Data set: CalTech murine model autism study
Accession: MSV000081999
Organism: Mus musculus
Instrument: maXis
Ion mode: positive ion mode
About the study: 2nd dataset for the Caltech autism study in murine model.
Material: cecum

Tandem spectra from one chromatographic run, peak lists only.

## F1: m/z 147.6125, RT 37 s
139.0971	10
131.0609	8
130.0535	14
124.9509	6
121.0662	15
107.0483	100
103.0577	12
101.1057	6
100.0751	6
99.0317	5
88.8890	7
84.0803	7
84.0488	6
75.0950	7

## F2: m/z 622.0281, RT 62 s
622.0303	100
619.7701	6
604.1652	6
604.0779	5
559.0219	8
558.0034	6
540.0129	15
520.0645	9
509.9316	6
505.6805	6
489.2622	6
478.0127	6
427.1159	6
393.9795	11
385.1164	5
358.9724	5
352.9574	7
298.8040	7
295.1040	8
287.9434	6
248.9138	7
211.0809	6

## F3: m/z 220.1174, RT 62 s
220.1200	100
207.0214	7
201.0325	7
197.0586	10
194.9586	6
191.9898	4
191.0211	6
190.9457	5
183.0123	4
177.9531	10
166.0822	12
163.0172	14
150.0768	7
133.0571	4
127.0482	8
124.0776	9
118.0840	4
116.0407	10
113.0594	9
91.0458	7
90.0570	19
86.1003	6

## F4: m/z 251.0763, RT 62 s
249.1346	12
249.0945	11
244.1650	14
242.1321	18
228.0432	10
221.0844	16
220.1184	12
214.1351	12
206.0180	8
205.1126	10
204.9787	22
189.1002	12
177.0104	10
176.0985	11
170.0131	8
137.0464	100
133.0620	10
129.1425	9
111.1178	13
107.9515	10
105.0724	15
83.0494	10

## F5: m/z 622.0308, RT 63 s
622.0292	100
620.3075	6
604.0645	5
581.6672	11
548.2352	5
540.0039	12
516.4628	6
480.1679	5
475.9819	4
413.9719	9
393.1335	4
385.0705	5
383.0332	4
370.9568	6
368.1808	5
353.6977	6
336.0883	6
331.9594	11
317.0285	5
287.9575	4
221.9761	4
201.0161	5

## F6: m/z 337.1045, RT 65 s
337.1036	100
335.2397	12
335.1234	12
327.1450	13
321.1687	12
295.1517	13
282.1516	16
282.0738	14
223.0247	12
218.9745	14
207.9854	16
203.0169	16
195.0157	12
186.1058	17
171.1121	28
171.0810	12
170.0432	15
166.0550	14
139.0355	13
130.0859	16
120.0790	13
118.9199	13

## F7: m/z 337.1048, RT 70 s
337.1031	100
319.1089	14
313.9919	11
297.1229	16
293.1957	11
274.0965	11
269.0476	11
264.1112	11
257.0990	12
255.1618	13
241.0208	14
239.0092	12
235.1090	11
216.1211	13
190.0313	14
187.1443	11
187.0773	11
169.0498	15
146.0598	26
122.0445	10
114.0711	18
102.0522	14

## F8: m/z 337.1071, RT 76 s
337.1076	100
335.2140	11
335.1617	35
320.1377	20
313.2173	18
306.1401	11
274.1284	10
272.0941	13
247.1900	12
243.1286	16
239.0382	21
237.0092	12
216.9852	13
196.9819	15
176.9889	15
175.0362	10
148.1148	15
136.0601	10
133.1352	14
132.1060	14
120.0787	10
118.0657	15

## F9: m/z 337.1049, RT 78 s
337.1058	100
335.1572	14
335.1011	10
333.0262	10
323.0887	11
319.1284	10
299.0198	9
289.1321	10
264.0126	10
245.0007	17
241.0305	9
238.9540	10
230.0993	10
223.0662	9
213.9628	10
202.0198	10
191.0471	10
189.1280	12
181.0625	11
178.0740	10
168.0303	12
135.0436	10

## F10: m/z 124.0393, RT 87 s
124.0392	100
84.9619	7

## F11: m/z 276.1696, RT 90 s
276.1674	100
274.2156	14
260.1443	30
259.1415	37
249.0318	18
232.0442	17
231.1766	14
231.1507	27
192.9383	15
175.0869	21
174.0589	15
167.1142	15
165.0523	14
163.0842	19
162.0594	15
138.0557	13
130.0523	15
129.1046	14
120.0591	17
112.0784	14
107.0595	13
84.0811	14

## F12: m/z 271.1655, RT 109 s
271.1645	100
269.1579	4
262.1150	5
252.0966	3
247.1406	3
236.1278	3
226.0395	4
173.0864	3
171.1189	4
167.0868	3
157.1094	3
154.0863	4
152.0708	3
146.0638	3
144.1011	3
138.0865	5
136.0812	4
135.8862	3
120.0797	4
104.0748	4
93.9802	3
84.0826	3

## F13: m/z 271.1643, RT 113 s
271.1652	100
257.1177	5
253.1245	6
228.1345	3
226.1131	4
206.1028	6
200.1159	4
179.1228	6
168.0691	3
161.0685	3
158.0843	3
157.0605	3
154.0878	4
150.0064	3
149.0593	3
147.1131	4
129.0988	6
125.0293	3
122.0577	3
120.0890	4
107.0465	3
83.0375	3

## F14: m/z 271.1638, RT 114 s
261.1506	60
260.0643	73
258.1666	57
257.1038	65
252.1237	80
229.0367	57
223.1490	92
206.0644	60
199.1779	77
186.0946	78
185.1108	62
178.0880	100
178.0632	58
168.0752	60
154.0860	83
154.0544	58
147.1076	65
132.0647	80
130.0872	87
86.1069	70
86.0957	62
84.0804	72

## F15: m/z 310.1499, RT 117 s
310.1541	100
308.1861	43
308.1371	24
292.1640	24
291.1413	20
274.0756	20
244.1610	28
236.0862	20
221.1418	20
217.0426	20
211.1054	20
209.1295	18
209.0947	18
179.0810	23
159.0888	18
146.0288	29
143.0677	28
132.0994	22
112.0532	25
86.0971	49
85.0294	31
84.0788	33

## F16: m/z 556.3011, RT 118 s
556.2980	16
554.7902	5
554.2429	6
554.1756	6
553.2824	7
553.2512	8
357.1786	5
327.2169	8
316.1888	7
286.1399	5
230.1160	7
228.1351	6
227.1042	9
214.1305	8
213.1221	100
209.0921	5
200.1403	11
155.1199	5
143.1195	7
136.0772	6
120.0813	5
86.0978	10

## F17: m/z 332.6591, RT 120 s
332.6552	45
331.1459	33
331.1256	36
325.6729	22
317.1544	22
253.1248	49
237.1243	100
219.1486	21
216.1429	23
215.1381	28
201.1257	57
187.1466	25
187.0862	25
185.1272	30
173.1229	37
157.0799	23
156.0779	37
150.0597	29
149.0709	24
144.0768	22
136.0754	51
86.0977	73

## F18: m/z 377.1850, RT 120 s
377.1828	100
375.2273	22
375.1631	18
375.1331	14
361.2487	13
343.1303	27
336.6650	17
294.1501	17
274.0836	14
273.1271	12
263.1404	20
218.0708	18
201.1212	16
169.1369	13
149.0823	13
147.1124	24
143.1206	31
132.1002	21
128.0704	17
114.0684	15
104.0552	14
86.0958	14

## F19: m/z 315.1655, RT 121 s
315.1678	100
313.1427	20
313.1200	21
300.1526	14
279.1035	13
278.1006	19
260.0875	24
253.1175	24
250.1126	12
237.0975	22
236.0930	20
235.1094	14
201.1262	18
189.0679	14
175.1134	16
166.0634	17
149.0585	20
146.0892	18
130.0856	16
114.0671	88
86.0964	25
84.0824	28

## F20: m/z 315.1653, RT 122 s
315.1674	64
313.1366	26
298.1961	6
295.1285	6
278.1023	21
277.1139	11
260.0918	8
254.1221	15
253.1175	10
250.1031	10
249.1274	7
236.0934	26
235.1116	10
210.1131	23
185.0993	6
149.0604	16
142.0862	7
120.0852	6
116.0687	9
114.0666	100
86.0983	16
84.0822	7

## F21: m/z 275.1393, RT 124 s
275.1378	100
273.1859	9
268.0839	10
265.1681	9
261.7821	9
258.8155	10
256.0592	19
242.0619	9
206.0822	9
199.1782	10
198.1343	12
197.1309	11
193.0806	11
184.1297	9
175.0443	10
158.0978	9
147.1094	11
146.1162	11
125.0638	10
120.0788	9
116.0200	9
104.0578	11

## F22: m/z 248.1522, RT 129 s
248.1519	100
230.2040	6
229.1989	17
227.1471	8
226.0941	16
225.0902	78
210.0696	9
197.0983	4
156.1216	3
155.1170	36
131.0481	6
129.1388	3
119.0486	5
113.0724	3
112.1117	10

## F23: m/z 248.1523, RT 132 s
248.1523	100
240.1414	5
229.2022	21
227.1466	4
226.0961	5
225.0910	40
212.1762	3
210.0703	3
155.1169	11
129.1373	3
120.0563	2
119.0508	3
112.1155	5
84.0830	3

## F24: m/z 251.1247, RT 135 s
251.1271	100
237.0706	8
236.2113	7
236.0236	8
233.0867	8
232.1080	7
232.0661	9
225.0997	9
208.9508	9
205.1005	11
204.1358	8
184.0819	10
178.0512	8
175.0936	8
151.1066	8
145.0753	7
134.0596	8
133.0473	8
120.0793	15
107.0470	10
101.9932	8
86.0991	11

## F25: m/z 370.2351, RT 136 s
370.2337	100
368.2014	13
368.1498	11
368.0083	9
355.1589	8
351.0923	7
324.2256	11
285.0116	7
267.1048	8
257.0755	7
256.1355	6
231.1063	8
185.0760	9
174.0884	7
170.0569	7
167.0836	7
156.0762	11
136.0762	7
122.0693	7
121.0316	6
110.0721	18
86.0940	9

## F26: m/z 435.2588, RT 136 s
435.2534	13
433.2705	18
433.2160	14
433.1784	16
423.7372	18
329.6832	14
329.1819	100
318.1896	13
258.1543	13
245.0787	18
225.1122	17
219.1421	14
215.1597	15
213.1581	56
201.1266	16
199.1076	26
185.1624	41
130.0504	18
129.1047	22
120.0753	13
87.1015	14
86.0973	43

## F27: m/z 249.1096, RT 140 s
249.1095	100
240.0759	7
232.1322	5
230.1208	5
222.8029	11
218.1483	7
204.0937	6
197.0138	6
195.1355	13
185.1350	6
180.1003	8
178.1346	5
175.0979	5
174.0877	5
170.1140	5
165.0714	5
134.0587	5
119.0472	6
115.0585	5
113.1184	5
86.0975	8
84.0820	5

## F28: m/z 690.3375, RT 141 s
690.3390	20
688.3412	9
687.2917	9
672.3427	13
574.2331	7
551.8291	8
457.2189	9
442.1884	7
424.1960	11
347.1304	9
329.1122	8
319.1322	8
311.0914	8
301.1206	11
248.0989	14
230.0834	17
214.1240	14
213.1236	100
189.0732	7
183.1523	6
182.0637	7
138.0564	8

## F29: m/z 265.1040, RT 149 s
265.1064	100
263.1127	15
258.7635	10
255.0503	10
247.1511	9
247.0634	9
246.1152	11
231.0489	8
227.0608	10
223.0672	13
206.1149	8
201.0759	10
187.1444	10
178.0350	8
171.0833	11
158.0923	8
145.0599	9
140.0728	8
130.0871	16
121.0653	9
116.0712	8
84.0812	10

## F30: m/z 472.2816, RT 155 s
472.2794	100
470.6883	6
470.2834	10
470.2612	11
470.2018	7
470.1623	6
469.2717	9
455.2397	8
307.2025	9
237.1278	6
236.1276	25
233.1589	6
227.1712	6
215.1387	8
207.1424	6
207.1200	7
206.1141	34
205.1344	10
203.1152	6
175.1178	8
129.1023	10
86.0985	12

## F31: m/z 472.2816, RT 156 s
472.2793	100
470.2594	22
470.2092	18
455.2677	8
452.2199	9
371.6906	8
342.1793	10
339.1488	9
255.1078	12
237.1333	11
215.1386	10
206.1172	18
187.1040	9
180.0981	11
177.1012	10
171.1147	13
147.1087	15
143.1165	10
136.0762	9
120.0800	27
86.0957	19
84.0810	11

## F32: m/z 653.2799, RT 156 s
653.2717	72
651.3289	58
651.2769	44
651.2360	35
650.8351	29
650.3648	44
650.3102	39
650.2662	34
643.2967	28
636.2690	37
632.2028	30
496.2005	34
451.2077	30
339.1285	37
311.1419	100
259.1010	28
229.1302	39
200.1403	36
187.0726	28
185.1251	34
149.0580	29
136.0780	47

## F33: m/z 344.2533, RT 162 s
342.2001	19
342.1583	48
327.0921	19
320.3878	15
299.2569	14
291.1913	15
270.1531	21
256.1354	22
246.0794	16
244.1004	19
235.0551	14
234.0787	16
215.0893	20
214.1169	14
213.1591	100
197.1649	17
185.1555	38
179.0834	20
166.0868	13
137.0601	30
121.0588	18
86.0970	40

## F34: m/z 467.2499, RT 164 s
467.2497	100
465.2711	22
465.2383	24
465.1033	16
426.2438	19
425.2433	29
362.2199	30
320.1952	25
284.0938	15
267.1335	17
201.1279	22
185.1630	19
177.0524	23
175.1200	16
171.1091	21
166.0853	15
143.1199	21
136.0761	15
129.1011	24
120.0811	33
110.0717	20
86.0948	33

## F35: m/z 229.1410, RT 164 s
229.1426	100
214.1202	10
213.9600	11
211.1327	23
206.0484	8
205.0459	13
204.9552	22
203.8631	7
203.0549	7
202.1090	14
199.0685	7
198.0364	16
183.0698	18
175.0878	9
156.0819	7
153.0500	14
152.0646	9
147.1160	9
145.1041	11
135.0456	11
128.9512	14
127.0722	8

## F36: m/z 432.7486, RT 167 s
432.7442	100
431.2411	47
431.1934	33
430.6609	23
430.2353	64
430.1522	26
424.1912	27
423.7472	22
374.2238	40
271.0628	25
251.1476	24
249.0724	25
201.1205	28
173.1304	49
166.0868	26
159.0833	34
131.0910	34
130.0951	23
120.0791	22
119.0505	31
116.0674	25
86.0963	77

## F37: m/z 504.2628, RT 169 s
502.3243	75
502.2685	37
502.2223	47
501.2471	29
438.7162	70
409.1906	22
403.1956	48
358.2129	31
357.2141	47
334.1738	32
255.0665	25
231.1523	24
229.1550	100
226.1183	27
195.0907	31
187.1100	59
173.1266	43
142.0891	30
132.1021	43
129.1039	32
120.0781	35
86.0942	47

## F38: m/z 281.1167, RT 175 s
281.1181	100
264.1081	13
263.1077	13
262.1041	8
262.0745	11
253.1225	11
252.1308	7
239.1085	11
230.1477	8
229.1324	7
221.0901	8
206.0700	7
187.0746	18
166.0931	8
162.0667	10
161.0586	15
149.0217	8
145.0661	20
133.0696	16
107.0475	9
86.0972	8
83.0488	7

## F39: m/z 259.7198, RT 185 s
259.7184	22
251.7149	13
251.2144	22
250.0743	8
244.1148	10
242.2104	100
241.9905	9
239.1913	9
234.1909	15
229.1374	9
222.1491	10
209.1819	8
204.1570	8
193.1637	8
181.1522	9
147.0978	8
136.9234	8
129.0722	13
123.0414	8
119.0847	16
106.0913	10
86.0965	10

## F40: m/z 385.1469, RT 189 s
385.1478	100
383.2013	2
383.1544	4
383.1258	2
382.9799	2
338.2006	2
337.7019	2
337.1780	2
333.1648	2
321.1817	2
283.1758	3
275.1796	3
232.2548	3
214.0816	2
213.0766	4
193.1415	2
179.1096	3
143.0864	2
132.1012	4
128.0705	3
87.0437	2
84.0822	3

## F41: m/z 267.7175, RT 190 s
258.7115	65
251.7178	62
250.2099	66
243.1046	47
241.1912	100
239.2120	63
236.2185	62
233.0728	53
220.1854	49
213.1394	50
203.1411	81
185.1268	44
178.0492	46
159.1258	68
158.0887	46
145.0984	46
143.1032	50
126.1043	47
122.0660	49
121.0982	71
108.0834	51
83.0489	62

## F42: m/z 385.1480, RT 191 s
385.1454	100
383.2669	16
383.1870	40
370.1806	20
361.1953	19
334.2264	17
333.2088	28
299.1620	22
286.2104	18
274.1508	16
271.2263	16
270.1781	17
259.1111	28
250.0873	22
211.0926	18
200.1054	23
156.0884	18
131.0864	27
116.0738	18
110.0735	25
95.0853	16
86.0976	29

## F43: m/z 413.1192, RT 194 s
413.1180	100
411.2581	44
411.2276	36
409.1213	19
402.1814	14
399.2218	17
397.2579	15
396.1337	15
393.1864	18
390.2177	15
370.0933	15
355.1817	18
351.6517	27
330.2160	16
303.0671	17
299.1260	25
229.1171	15
188.0731	16
173.1286	14
155.0693	14
129.1044	18
86.0972	20

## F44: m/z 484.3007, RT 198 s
484.3021	100
482.3012	12
482.2383	4
482.1633	5
481.7704	5
481.3108	5
481.2628	8
466.3035	6
463.2897	5
463.2255	6
433.7885	5
423.2862	5
293.2091	8
265.2502	4
250.1057	4
225.1226	4
199.1472	7
189.1216	6
188.1540	4
156.0762	10
120.0844	6
86.0969	7

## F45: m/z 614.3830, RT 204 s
614.3830	66
612.6470	4
612.3633	4
611.3508	4
536.4235	6
535.4283	45
534.4247	100
518.4097	6
517.4084	20
516.4120	42
500.4001	4
499.3900	15
446.3275	9
429.3231	5
428.3145	8
411.3066	7
410.3059	9
392.2989	7
86.0965	4

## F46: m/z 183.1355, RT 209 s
183.1344	100
176.9762	7
167.1083	8
164.0667	8
164.0440	7
159.9704	33
150.0264	11
147.0860	10
141.9613	15
140.9932	7
139.0517	11
131.9723	7
113.9615	7
97.9641	15
77.0051	10

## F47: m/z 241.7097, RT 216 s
233.1962	100
233.1724	30
229.1054	30
220.1127	30
212.1622	30
209.1169	30
208.1712	31
201.0507	35
186.1549	30
185.1524	33
183.1164	48
165.1148	30
161.1366	47
159.1186	72
158.1246	33
147.1151	59
143.0807	32
140.1037	33
140.0478	30
134.0908	30
121.1171	36
107.0816	30

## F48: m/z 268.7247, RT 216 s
267.1513	11
251.7172	7
251.2173	8
250.7166	22
249.0870	10
242.2094	100
239.1750	8
233.1983	32
211.1466	6
199.1615	7
198.1557	7
196.1686	8
186.1563	7
185.1288	6
178.1447	9
169.1057	8
166.1349	13
147.1138	12
143.0816	7
109.1071	7
105.0650	6
83.0875	14

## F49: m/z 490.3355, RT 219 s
490.3379	100
488.3471	4
488.2772	5
487.7671	4
475.3833	5
474.2169	5
471.3125	5
469.3047	5
457.3807	12
447.2617	6
439.2894	5
433.2174	5
346.1118	4
327.0850	5
293.2111	9
204.1395	5
183.1190	7
181.0863	5
143.0813	5
130.0853	6
126.0935	5
120.0802	5

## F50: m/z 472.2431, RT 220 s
472.2443	66
470.3206	6
469.3044	6
469.2373	6
348.1530	10
347.1586	44
304.1702	5
303.1697	24
275.7024	4
181.1030	13
180.1020	100
168.0667	11
140.0711	5
124.0729	8
120.0796	6

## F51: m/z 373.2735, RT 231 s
373.2695	100
371.2585	39
360.1208	14
359.1892	14
355.2555	15
353.2482	13
329.1006	21
326.1577	20
279.1671	15
273.0032	15
258.1559	13
233.1589	23
223.1472	16
209.1223	16
199.1494	29
189.0885	14
187.0222	13
171.1173	30
162.0662	14
155.1021	13
136.0759	13
129.1010	13

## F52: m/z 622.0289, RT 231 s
622.0307	100
620.3570	12
620.0728	9
619.8049	7
619.3346	15
619.2979	7
619.2277	9
545.4164	8
544.4168	8
540.0027	9
521.2739	9
503.2620	9
467.2384	9
466.2401	8
363.2285	8
349.1731	8
308.1693	10
305.1481	10
243.1177	7
133.1014	8
129.1022	9
120.0806	9

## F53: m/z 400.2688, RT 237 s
400.2684	100
398.7490	6
398.3006	10
398.2571	14
398.1915	5
398.1709	6
393.8687	5
383.3121	6
381.3134	8
367.0106	5
278.1359	15
264.1244	6
240.0990	5
212.1510	8
180.1019	9
169.1044	10
161.1361	12
155.0505	7
135.1134	7
116.0701	6
99.0790	7
84.0762	5

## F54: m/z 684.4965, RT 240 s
684.4957	100
682.3658	2
681.3620	2
681.2925	2
678.3600	2
668.5086	3
666.4847	2
648.4804	2
624.2910	3
534.2384	2
504.4730	2
462.3676	2
383.1843	2
278.1917	2
277.1905	5
271.1379	2
215.1369	3
207.1209	5
206.1177	26
197.1147	2
149.0605	2
86.0960	4

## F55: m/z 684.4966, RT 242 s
684.4977	100
682.4691	6
682.3622	3
681.3895	5
681.3497	6
668.4920	4
667.4831	4
657.3618	3
649.4603	4
561.7533	4
457.1822	3
449.3259	4
448.3456	11
398.3942	3
308.2226	3
230.1593	3
229.1633	3
212.1410	5
207.1210	4
206.1178	31
201.1241	3
193.0999	3

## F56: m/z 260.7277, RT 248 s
252.2211	31
250.0562	21
243.2229	100
240.2179	25
234.2073	35
230.0544	26
220.1633	28
211.1670	23
180.1375	35
180.0244	32
179.1435	48
171.1159	22
150.0759	20
140.1100	19
136.0518	31
133.1028	20
131.0896	19
122.1090	23
109.1018	21
106.0917	22
98.9887	26
81.0689	34

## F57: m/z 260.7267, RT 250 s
254.1942	16
248.1996	19
243.7244	52
243.2182	100
236.2108	16
234.1820	18
225.0701	21
223.0553	18
219.1124	19
206.1730	19
192.1399	33
189.0562	17
187.1522	15
175.1442	23
156.0834	17
144.1112	17
135.1194	30
134.1070	20
112.1100	16
110.0696	17
108.0633	16
81.0686	19

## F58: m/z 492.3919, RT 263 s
490.3512	40
483.3866	39
476.3025	49
475.3943	100
474.3902	54
465.8752	77
465.3879	72
458.3378	35
457.3897	47
456.8746	36
456.3773	68
455.3325	34
447.8685	35
446.3569	35
435.2626	43
347.8429	39
187.1479	34
177.1641	44
173.1324	64
145.1081	34
133.1012	35
131.0894	37

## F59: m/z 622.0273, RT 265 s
622.0322	100
620.2406	10
619.3636	10
619.2542	14
619.0919	10
604.3678	8
545.2071	17
540.8085	8
540.0084	12
527.2018	26
463.2124	9
447.2430	10
413.9791	17
411.2181	12
392.2672	7
373.2710	8
309.1794	9
269.9444	9
246.9836	15
232.9198	9
212.9155	8
123.0714	8

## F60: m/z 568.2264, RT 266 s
565.3693	12
547.1985	7
546.2059	34
545.2114	100
529.1982	9
528.2070	19
527.2007	57
527.1113	8
509.1912	9
491.1731	10
465.2480	12
448.2475	8
447.2405	39
430.2205	7
429.2260	27
429.1404	6
412.2310	6
411.2199	51
409.2251	6
393.2100	18
355.2605	6
129.1037	8

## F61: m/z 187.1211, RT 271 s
187.1221	100
181.0193	5
173.0699	8
173.0305	7
168.1346	4
165.1135	4
163.1187	14
163.0992	5
159.1082	5
149.0158	6
144.9219	3
141.0475	8
102.9652	3
101.9864	5

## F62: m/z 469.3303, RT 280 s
469.3283	100
467.3335	21
466.3238	38
453.3024	21
433.2949	18
423.2408	15
233.1533	31
221.1864	16
217.1944	22
203.1781	35
191.1766	31
189.1565	19
187.1515	27
175.1439	18
173.1368	19
161.1351	22
135.1198	14
133.1019	18
123.1192	14
121.1009	21
119.0857	32
81.0699	15

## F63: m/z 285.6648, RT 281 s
272.1543	67
269.1551	18
263.1536	26
260.1448	100
257.0998	10
255.0935	13
252.1374	12
251.1408	43
242.1355	49
233.1314	72
224.1248	93
215.1198	42
209.1287	11
206.1108	14
197.1032	13
190.0936	13
185.0823	11
165.0645	11
159.1158	15
149.1315	12
119.0883	14
83.0852	12
